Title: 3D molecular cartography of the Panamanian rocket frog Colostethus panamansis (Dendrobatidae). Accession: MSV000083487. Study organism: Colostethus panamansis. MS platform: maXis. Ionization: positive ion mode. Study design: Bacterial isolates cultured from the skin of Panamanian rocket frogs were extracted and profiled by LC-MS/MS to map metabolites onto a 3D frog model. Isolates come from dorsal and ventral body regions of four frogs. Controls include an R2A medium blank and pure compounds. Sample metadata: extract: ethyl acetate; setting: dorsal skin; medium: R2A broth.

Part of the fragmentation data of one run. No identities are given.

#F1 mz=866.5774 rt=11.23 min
mass/charge|rel. int.
113.096|748
167.079|410
171.067|475
188.088|762
206.107|547
220.040|1011
268.060|1207
563.504|10000
564.507|3516
565.497|1288
783.548|492

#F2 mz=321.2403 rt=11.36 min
mass/charge|rel. int.
116.028|604
129.992|714
131.993|1034
144.045|499
144.105|540
161.069|569
174.104|418
175.005|616
176.018|616
190.032|10000
191.036|1678
192.035|819
199.113|418
205.100|488
210.083|511
261.138|418
276.074|546
278.116|656
303.225|558
319.127|558
319.229|877
321.238|755

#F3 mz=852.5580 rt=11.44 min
mass/charge|rel. int.
120.083|524
123.093|551
168.075|524
189.084|783
237.221|540
242.038|551
294.154|497
299.060|518
344.055|502
399.065|546
429.160|756
467.278|529
479.282|513
483.108|546
528.223|589
549.488|10000
550.494|3835
550.962|583
554.007|1151
725.818|627
752.494|567
852.549|729

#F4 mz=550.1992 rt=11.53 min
mass/charge|rel. int.
223.106|1823
225.129|1538
243.137|3237
269.125|1364
271.175|1885
277.944|1327
279.936|2505
281.953|1699
292.243|1327
296.259|1612
297.950|1811
320.933|3325
321.933|8223
322.936|3547
323.933|10000
325.936|2109
347.152|1352
390.227|1575
547.206|1414
547.368|1897
548.195|8581
550.195|7035

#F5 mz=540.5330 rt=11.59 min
mass/charge|rel. int.
115.110|570
125.021|638
231.170|632
234.138|586
239.112|570
256.268|9243
257.263|581
258.176|612
274.280|570
281.291|1545
282.279|7417
283.267|3972
284.295|3420
285.290|1364
286.042|596
297.033|1213
311.295|5283
312.296|1073
315.939|695
411.135|1477
461.283|684
540.537|10000

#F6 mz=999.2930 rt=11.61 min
mass/charge|rel. int.
103.077|622
149.132|707
159.123|606
226.115|537
275.048|686
355.074|580
365.002|627
373.117|547
397.109|681
554.013|10000
555.010|1930
555.186|558
563.499|1079
564.513|845
569.184|696
613.472|537
642.076|601
686.075|611
726.501|1159
727.512|781
996.580|675
999.289|2520

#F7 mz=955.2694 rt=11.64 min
mass/charge|rel. int.
147.105|1179
191.131|1500
211.146|972
242.197|881
247.127|781
297.039|1523
447.129|1218
463.160|773
502.195|972
535.204|919
550.494|1003
554.005|10000
555.007|2075
563.522|789
564.517|789
580.236|965
598.042|1133
656.381|804
712.521|819
726.502|797
749.502|1041
955.259|2795

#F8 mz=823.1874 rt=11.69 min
mass/charge|rel. int.
103.076|568
462.011|421
554.011|10000
555.013|1782
556.004|552
686.082|971
687.094|605
823.199|1448

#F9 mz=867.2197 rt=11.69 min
mass/charge|rel. int.
147.102|634
152.067|488
211.088|490
220.038|711
239.234|495
240.236|446
250.046|413
268.059|680
304.087|1047
554.012|3157
555.018|983
559.520|444
563.504|10000
564.505|4761
565.488|1294
587.549|426
782.537|472
867.223|444

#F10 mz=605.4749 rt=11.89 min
mass/charge|rel. int.
109.101|456
182.095|443
231.152|483
235.147|470
251.130|474
263.066|559
307.111|725
309.185|1266
310.310|470
317.115|631
320.251|439
321.239|474
324.283|881
345.223|452
346.103|559
365.264|1002
393.291|609
412.187|434
461.362|2188
462.365|613
557.521|519
605.479|10000

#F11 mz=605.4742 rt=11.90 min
mass/charge|rel. int.
151.076|384
265.099|384
303.068|400
322.277|404
324.292|568
327.338|448
335.227|428
338.356|380
365.268|735
366.267|380
371.259|444
393.154|572
393.301|400
397.329|384
461.360|2791
462.365|635
463.368|484
567.230|420
602.537|524
603.383|416
603.500|728
605.477|10000

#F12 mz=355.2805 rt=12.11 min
mass/charge|rel. int.
114.057|591
130.071|773
146.031|569
166.051|663
166.081|707
175.092|1313
176.036|737
185.024|613
199.114|569
217.129|569
230.136|671
235.008|554
254.119|809
266.059|554
266.995|671
268.199|1130
282.177|649
292.152|803
309.136|591
335.125|583
353.213|890
355.282|10000
